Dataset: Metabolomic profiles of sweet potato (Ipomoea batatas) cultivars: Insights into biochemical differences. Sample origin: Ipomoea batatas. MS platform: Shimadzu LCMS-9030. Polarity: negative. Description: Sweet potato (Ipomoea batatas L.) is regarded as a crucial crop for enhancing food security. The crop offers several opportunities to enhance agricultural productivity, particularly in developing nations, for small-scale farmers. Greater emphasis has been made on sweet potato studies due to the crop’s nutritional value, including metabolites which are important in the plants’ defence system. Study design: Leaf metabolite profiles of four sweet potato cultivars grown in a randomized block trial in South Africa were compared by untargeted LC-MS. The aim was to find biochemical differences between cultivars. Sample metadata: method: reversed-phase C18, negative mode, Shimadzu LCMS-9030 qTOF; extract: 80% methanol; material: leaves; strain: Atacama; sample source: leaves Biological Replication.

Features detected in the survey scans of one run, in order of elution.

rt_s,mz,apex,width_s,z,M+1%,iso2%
475,446.7211,4.1e3,14,-,-,-
475,446.7464,3.8e3,15,-,-,-
475,958.5454,2.1e3,7,-,-,-
475,447.5481,1.9e3,9,2,83,-
475,448.1144,1.5e3,15,-,-,-
475,443.3063,1.4e3,3,-,-,-
475,443.0556,1.3e3,3,-,-,-
475,441.8077,1.1e3,3,-,-,-
475,449.0294,1.1e3,16,-,-,-
475,543.1676,5.0e3,11,-,-,-
475,446.6980,4.2e3,15,-,-,-
475,447.0692,2.5e3,15,-,-,-
475,561.1583,2.0e3,12,-,-,-
475,446.4465,1.9e3,8,2,63,-
475,564.1812,1.9e3,9,-,-,-
475,446.9713,1.8e3,9,3,48,-
475,595.1740,1.6e3,4,-,-,-
475,482.7233,1.5e3,6,-,-,-
475,447.5244,1.4e3,7,-,-,-
476,445.8536,4.7e3,9,-,-,-
476,446.5999,3.6e3,18,-,-,-
476,447.5807,3.5e3,9,-,-,-
476,607.1996,2.2e3,9,-,-,-
476,446.3736,2.2e3,8,-,-,-
476,442.2563,1.7e3,1,-,-,-
476,989.5377,1.4e3,7,1,54,-
476,481.9801,1.4e3,2,-,-,-
476,447.8099,1.4e3,15,-,-,-
476,645.0875,1.2e3,7,-,-,-
476,556.8403,1.1e3,1,-,-,-
476,578.2068,1.1e3,9,-,-,-
476,447.6099,2.2e3,11,-,-,-
476,447.0016,2.2e3,15,-,-,-
476,556.7205,1.5e3,8,-,-,-
476,443.5891,1.3e3,3,-,-,-
476,445.9261,3.4e3,14,-,-,-
476,555.2384,3.1e3,2,-,-,-
476,447.6394,2.5e3,12,-,-,-
476,408.2249,2.0e3,9,-,-,-
476,562.1537,1.5e3,9,-,-,-
476,922.5232,1.5e3,9,-,-,-
476,556.0046,1.3e3,2,-,-,-
476,442.5059,1.2e3,2,-,-,-
477,448.0811,1.5e3,16,-,-,-
477,959.5495,1.4e3,7,-,-,-
477,481.6626,1.4e3,1,-,-,-
477,980.3714,1.2e3,13,-,-,-
477,481.8433,1.2e3,2,-,-,-
477,446.6468,3.3e3,15,-,-,-
477,447.0994,2.8e3,15,-,-,-
477,446.8375,2.6e3,16,-,-,-
477,557.9383,1.6e3,6,-,-,-
477,476.2059,1.1e3,2,-,-,-
477,558.0304,1.1e3,6,-,-,-
477,556.1359,3.0e3,5,1,53,-
477,915.4935,2.8e3,5,-,-,-
477,446.8951,1.9e3,16,-,-,-
477,557.0727,1.8e3,3,-,-,-
477,556.8369,1.8e3,5,1,56,38
477,556.7765,1.5e3,8,1,59,-
477,443.5225,1.1e3,4,-,-,-
477,482.7772,1.1e3,6,-,-,-
477,446.7739,3.5e3,15,-,-,-
477,559.2900,3.5e3,7,-,-,-
477,556.1928,3.1e3,5,-,-,-
477,555.8671,2.7e3,2,-,-,-
477,446.1257,2.4e3,11,-,-,-
477,557.3658,2.3e3,5,-,-,-
477,556.2304,1.3e3,5,-,-,-
477,448.6205,1.1e3,16,-,-,-
477,557.8888,1.1e3,2,-,-,-
478,555.7827,2.4e3,6,-,-,-
478,557.0016,2.0e3,6,-,-,-
478,558.9104,1.5e3,2,-,-,-
478,556.8076,2.1e3,6,-,-,-
478,655.2113,1.8e3,7,1,50,-
478,555.6634,1.7e3,5,-,-,-
478,555.7506,1.7e3,5,-,-,-
478,557.8600,1.5e3,6,2,51,-
478,557.2227,1.4e3,8,-,-,-
478,581.2168,1.1e3,2,-,-,-
478,445.1884,4.1e3,2,-,-,-
478,556.1630,4.1e3,6,1,54,-
478,556.9432,2.3e3,6,2,50,-
478,447.1228,1.7e3,9,-,-,-
478,555.9218,1.7e3,3,-,-,-
478,557.1062,1.7e3,6,1,44,-
478,556.0783,1.5e3,2,-,-,-
478,557.4819,1.1e3,6,3,114,-
478,557.0356,1.9e3,6,-,-,-
478,555.6955,1.3e3,6,-,-,-
479,555.8135,2.2e3,5,-,-,-
479,443.2825,1.6e3,2,-,-,-
479,556.6900,1.5e3,7,-,-,-
479,448.0135,1.4e3,16,2,81,-
479,556.7479,1.4e3,5,-,-,-
479,549.1608,1.2e3,14,-,-,-
479,558.3890,1.2e3,7,-,-,-
479,556.2152,2.2e3,6,-,-,-
479,556.9714,1.6e3,5,-,-,-
479,915.4746,2.5e3,3,-,-,-
479,556.9169,2.3e3,6,-,-,-
479,556.0526,1.9e3,4,-,-,-
479,556.0266,1.7e3,6,-,-,-
479,555.5899,1.3e3,4,-,-,-
479,278.1586,4.9e3,2,-,-,-
479,444.2219,1.4e3,2,-,-,-
480,556.8889,2.3e3,7,2,34,-
480,556.2467,1.6e3,6,-,-,-
480,557.9704,1.5e3,7,-,-,-
480,443.3388,1.2e3,2,-,-,-
480,606.0788,2.3e3,12,-,-,-
480,560.1865,1.2e3,13,-,-,-
480,445.6214,2.6e3,3,-,-,-
480,555.8977,2.1e3,6,-,-,-
480,556.8597,1.8e3,7,-,-,-
480,562.1491,1.4e3,4,-,-,-
480,557.9073,1.6e3,6,-,-,-
480,443.1753,1.3e3,3,-,-,-
480,557.7400,1.1e3,3,-,-,-
480,619.2575,4.4e3,8,1,45,13
480,445.1013,1.4e3,1,-,-,-
481,570.1019,2.4e3,12,-,-,-
481,608.0767,2.3e3,12,-,-,-
481,572.1002,1.5e3,13,-,-,-
481,610.0744,1.1e3,9,-,-,-
481,557.1889,1.7e3,7,-,-,-
482,574.1654,1.6e3,6,-,-,-
482,555.9242,1.3e3,3,-,-,-
482,556.0591,1.5e3,1,-,-,-
482,445.8058,3.9e3,2,-,-,-
482,556.1099,1.9e3,8,-,-,-
482,445.0660,1.6e3,3,-,-,-
483,445.8535,3.6e3,3,-,-,-
483,586.1642,2.3e3,9,1,45,-
483,134.8943,2.3e3,15,1,18,44
483,443.4054,1.8e3,2,-,-,-
483,445.1414,2.8e3,5,-,-,-
483,278.1600,4.9e3,1,1,18,-
483,556.0917,1.7e3,5,-,-,-
483,555.0753,1.7e3,3,-,-,-
483,409.3117,2.4e3,6,-,-,-
483,367.2170,1.9e3,6,-,-,-
483,446.3731,1.9e3,2,-,-,-
483,445.0249,1.3e3,2,-,-,-
483,443.5464,1.3e3,1,-,-,-
484,625.2778,2.6e3,9,-,-,-
484,446.1264,2.3e3,3,-,-,-
484,311.2018,1.7e3,6,-,-,-
484,851.5217,1.4e3,11,-,-,-
484,489.3629,1.2e3,9,-,-,-
484,787.3544,1.1e3,11,-,-,-
484,309.1740,1.1e3,10,-,-,-
484,639.2950,1.6e3,8,-,-,-
484,433.3417,1.3e3,8,-,-,-
484,499.3652,1.1e3,6,-,-,-
484,556.1501,2.4e3,4,-,-,-
484,555.6554,1.1e3,2,-,-,-
485,327.2549,1.1e3,7,-,-,-
485,445.1583,1.6e3,2,-,-,-
485,447.7173,1.2e3,3,-,-,-
485,525.3581,1.8e3,10,1,44,-
485,555.9789,1.4e3,1,-,-,-
485,445.0808,1.4e3,4,-,-,-
486,265.1480,1.8e3,11,-,-,-
486,605.3009,1.1e3,5,-,-,-
486,624.2765,3.2e3,20,-,-,-
486,691.2607,1.4e3,17,-,-,-
486,555.8603,1.5e3,2,-,-,-
486,328.1848,1.3e3,8,-,-,-
487,193.0505,3.8e3,24,-,-,-
487,555.2271,1.7e3,2,-,-,-
487,530.2142,1.8e3,10,-,-,-
487,131.9442,1.1e3,10,-,-,-
488,581.2116,3.8e3,10,-,-,-
488,393.1722,1.8e3,21,-,-,-
488,649.1996,1.3e3,14,-,-,-
488,556.9710,1.3e3,5,-,-,-
488,556.9450,1.2e3,1,-,-,-
488,475.2478,1.6e3,6,-,-,-
488,445.8363,1.6e3,3,-,-,-
488,445.1271,1.3e3,2,-,-,-
488,445.5460,2.1e3,1,-,-,-
488,359.1540,1.3e3,5,-,-,-
489,556.1239,2.1e3,1,-,-,-
489,555.1076,2.7e3,2,-,-,-
490,446.2025,1.6e3,1,-,-,-
490,793.4111,1.3e3,7,-,-,-
490,422.2401,3.3e3,13,-,-,-
490,556.1464,3.5e3,1,-,-,-
490,555.8070,1.3e3,2,-,-,-
490,556.0480,1.3e3,1,-,-,-
491,144.9231,1.5e3,14,-,-,-
491,555.9841,1.3e3,2,-,-,-
492,555.1292,3.8e3,3,-,-,-
492,949.4846,2.8e3,7,-,-,-
492,613.2442,2.1e3,8,-,-,-
492,445.7762,1.1e3,2,-,-,-
493,963.5232,1.8e3,6,-,-,-
493,555.8802,1.4e3,1,-,-,-
493,445.7138,1.2e3,2,-,-,-
493,445.6810,1.3e3,1,-,-,-
493,482.8008,1.1e3,2,-,-,-
493,445.8301,2.4e3,2,-,-,-
493,515.2390,1.6e3,6,-,-,-
493,269.2485,1.4e3,5,-,-,-
494,403.2860,4.3e3,6,1,31,-
494,277.1280,1.3e3,2,-,-,-
494,445.6757,2.1e3,1,-,-,-
494,985.5060,1.4e3,5,1,52,-
494,539.2168,1.1e3,13,-,-,-
495,541.3183,2.8e3,7,-,-,-
495,617.2335,1.7e3,10,-,-,-
495,635.1927,1.2e3,13,-,-,-
495,445.8101,1.1e3,2,-,-,-
495,445.7544,1.4e3,1,-,-,-
495,542.3214,1.2e3,7,-,-,-
496,555.1760,3.8e3,1,-,-,-
496,581.0938,1.7e3,3,-,-,-
496,410.2400,1.2e3,10,-,-,-
496,481.1535,1.4e3,4,-,-,-
497,483.7288,1.4e3,1,-,-,-
497,583.1641,1.3e3,4,-,-,-
497,621.2723,2.1e3,8,1,58,-
497,951.4981,1.1e3,8,-,-,-
497,582.8586,1.1e3,10,-,-,-
497,555.1943,3.0e3,2,-,-,-
497,582.9988,1.5e3,1,-,-,-
497,581.8170,1.4e3,2,1,59,-
497,965.5388,1.4e3,6,-,-,-
497,582.0107,1.2e3,2,-,-,-
497,665.2635,1.2e3,5,-,-,-
498,277.1581,3.1e3,3,-,-,-
498,582.1087,1.5e3,1,-,-,-
498,582.1876,4.4e3,5,-,-,-
498,584.2020,1.6e3,6,-,-,-
498,483.7566,1.2e3,2,-,-,-
498,555.1454,2.3e3,3,-,-,-
498,681.2292,1.3e3,14,-,-,-
498,585.2006,1.2e3,6,-,-,-
499,583.1974,4.1e3,9,-,-,-
499,582.1273,1.7e3,4,-,-,-
499,583.0589,1.2e3,2,-,-,-
499,555.1799,2.4e3,2,-,-,-
499,650.2921,2.6e3,11,1,48,-
499,582.1513,1.5e3,4,-,-,-
499,581.8342,1.3e3,2,-,-,-
499,483.8096,1.2e3,3,-,-,-
499,484.7706,1.1e3,3,-,-,-
500,582.8880,1.4e3,2,-,-,-
500,581.9448,1.2e3,2,-,-,-
500,582.9409,1.1e3,4,-,-,-
500,552.2645,1.9e3,10,-,-,-
500,555.1577,1.6e3,1,-,-,-
500,582.0837,1.2e3,2,-,-,-
500,571.2903,2.8e3,10,-,-,-
500,581.8956,1.2e3,2,-,-,-
501,714.5095,3.0e3,12,-,-,-
501,537.3877,1.5e3,27,-,-,-
501,639.2613,1.5e3,10,-,-,-
501,453.2827,1.4e3,11,-,-,-
501,735.2352,1.3e3,11,-,-,-
501,582.0974,1.2e3,2,-,-,-
501,637.2064,1.1e3,10,-,-,-
502,581.8192,1.2e3,2,-,-,-
502,541.2301,1.1e3,8,-,-,-
502,579.2765,1.2e3,3,-,-,-
502,578.2569,1.8e3,5,1,48,-
502,637.2681,3.2e3,4,1,41,-
502,599.3116,1.7e3,10,-,-,-
503,581.4769,1.1e3,6,-,-,-
503,549.4023,2.1e3,15,1,45,-
503,852.5244,1.1e3,4,1,49,-
503,717.2762,1.3e3,10,-,-,-
503,615.2923,2.4e3,6,1,32,-
503,715.5131,1.4e3,11,1,41,-
504,465.2634,1.3e3,8,-,-,-
505,581.2033,3.4e3,3,-,-,-
505,654.3057,1.1e3,6,-,-,-
505,447.1246,1.2e3,2,-,-,-
506,647.2309,1.2e3,13,-,-,-
506,445.3709,1.1e3,1,-,-,-
506,653.3025,2.9e3,7,-,-,-
506,953.5155,2.6e3,8,-,-,-
507,581.1011,1.6e3,2,-,-,-
507,581.1217,1.6e3,3,-,-,-
507,595.1831,1.1e3,11,-,-,-
507,449.1439,1.1e3,2,-,-,-
507,447.1541,2.3e3,3,-,-,-
507,445.4597,1.5e3,2,-,-,-
508,695.3215,2.4e3,14,-,-,-
508,448.4874,1.3e3,4,-,-,-
508,447.0328,1.5e3,3,-,-,-
508,444.5897,1.3e3,2,-,-,-
508,445.5303,1.1e3,1,-,-,-
508,446.1458,1.4e3,1,-,-,-
508,449.5666,2.1e3,16,-,-,-
508,582.1471,1.9e3,6,1,47,42
509,995.5656,1.2e3,11,1,76,-
509,449.7571,1.4e3,4,-,-,-
509,445.2965,1.3e3,1,-,-,-
509,954.5197,1.3e3,8,-,-,-
509,446.9306,1.1e3,2,-,-,-
509,445.8498,1.4e3,3,-,-,-
509,445.4503,1.2e3,3,-,-,-
510,445.0774,1.5e3,2,3,57,-
510,446.7788,1.4e3,2,-,-,-
510,546.1742,3.5e3,14,-,-,-
510,985.4822,2.2e3,18,1,66,-
510,447.0843,1.9e3,3,-,-,-
510,445.7016,1.6e3,2,-,-,-
510,551.1766,1.4e3,16,-,-,-
510,577.1846,1.1e3,10,-,-,-
510,588.1793,2.5e3,20,1,42,-
510,134.8942,1.6e3,9,-,-,-
510,545.2298,1.4e3,21,-,-,-
510,445.6806,1.3e3,2,3,86,-
510,608.0946,1.9e3,16,-,-,-
510,574.1156,1.8e3,14,1,43,-
510,445.3879,1.4e3,2,-,-,-
510,789.3697,1.2e3,22,-,-,-
511,446.2997,1.3e3,2,-,-,-
511,445.0077,1.3e3,2,-,-,-
511,445.0465,1.3e3,1,-,-,-
511,562.2015,1.2e3,10,-,-,-
511,443.8507,1.2e3,1,-,-,-
511,569.1536,1.7e3,14,-,-,-
511,444.2609,1.2e3,1,-,-,-
511,447.0473,2.6e3,2,-,-,-
511,445.0928,1.4e3,4,2,75,-
511,581.2229,1.3e3,3,-,-,-
512,448.8568,3.2e3,16,-,-,-
512,978.4363,2.9e3,11,-,-,-
512,610.0924,2.0e3,14,-,-,-
512,444.9748,1.4e3,2,-,-,-
512,445.5234,1.2e3,2,-,-,-
512,446.0213,1.2e3,2,-,-,-
512,449.0550,3.0e3,16,-,-,-
512,576.1805,2.0e3,10,-,-,-
512,581.1936,1.2e3,2,-,-,-
512,450.5645,1.2e3,19,-,-,-
512,568.1505,4.2e3,15,-,-,-
512,445.3014,1.8e3,4,-,-,-
512,447.0629,1.6e3,3,-,-,-
512,578.2132,1.3e3,4,-,-,-
512,984.4021,1.2e3,13,-,-,-
512,449.4888,1.1e3,4,-,-,-
512,446.0688,1.3e3,3,-,-,-
512,444.8064,1.2e3,1,-,-,-
513,447.1136,2.3e3,2,-,-,-
513,445.3554,1.6e3,3,-,-,-
513,445.6239,1.5e3,4,-,-,-
513,444.1984,1.2e3,2,-,-,-
513,446.8085,1.1e3,1,-,-,-
513,280.2365,4.1e3,17,-,-,-
513,448.5135,3.2e3,19,-,-,-
513,444.4226,1.2e3,1,-,-,-
513,449.5439,1.8e3,14,-,-,-
513,446.1188,1.5e3,2,-,-,-
513,449.6614,3.1e3,16,-,-,-
513,446.3650,1.6e3,1,-,-,-
513,920.5043,1.3e3,14,-,-,-
513,421.6650,1.3e3,3,-,-,-
514,545.1831,4.5e3,14,-,-,-
514,448.9918,2.3e3,16,-,-,-
514,450.0353,1.7e3,18,-,-,-
514,444.0573,1.6e3,3,-,-,-
514,449.9346,1.2e3,14,-,-,-
514,547.2463,1.1e3,7,-,-,-
514,448.4397,3.7e3,15,-,-,-
514,479.2979,2.4e3,20,1,24,-
514,444.9524,1.9e3,2,-,-,-
514,564.1673,1.5e3,15,-,-,-
514,448.8872,3.0e3,16,-,-,-
514,517.2463,2.2e3,30,-,-,-
514,572.1177,2.1e3,15,-,-,-
514,450.0686,2.0e3,16,-,-,-
514,445.3279,2.0e3,3,-,-,-
514,449.7568,1.4e3,2,-,-,-
514,445.1739,1.1e3,2,-,-,-
514,448.5907,4.3e3,17,-,-,-
514,446.1796,1.6e3,3,-,-,-
514,450.5903,1.4e3,18,-,-,-
514,883.5125,1.2e3,9,-,-,-
514,445.1946,1.1e3,1,-,-,-
514,450.1372,2.1e3,16,-,-,-
514,450.5180,1.8e3,1,-,-,-
514,449.7783,1.6e3,11,-,-,-
514,446.4281,1.4e3,1,-,-,-
514,446.1286,1.3e3,2,-,-,-
514,449.9044,1.3e3,8,-,-,-
515,448.9149,2.1e3,17,-,-,-
515,898.5213,2.1e3,12,-,-,-
515,445.5506,1.5e3,3,-,-,-
515,449.8044,1.4e3,18,-,-,-
515,445.7879,1.2e3,2,-,-,-
515,448.7173,4.2e3,19,-,-,-
515,448.7653,4.0e3,18,-,-,-
515,449.5170,1.9e3,18,-,-,-
515,445.4612,1.7e3,3,-,-,-
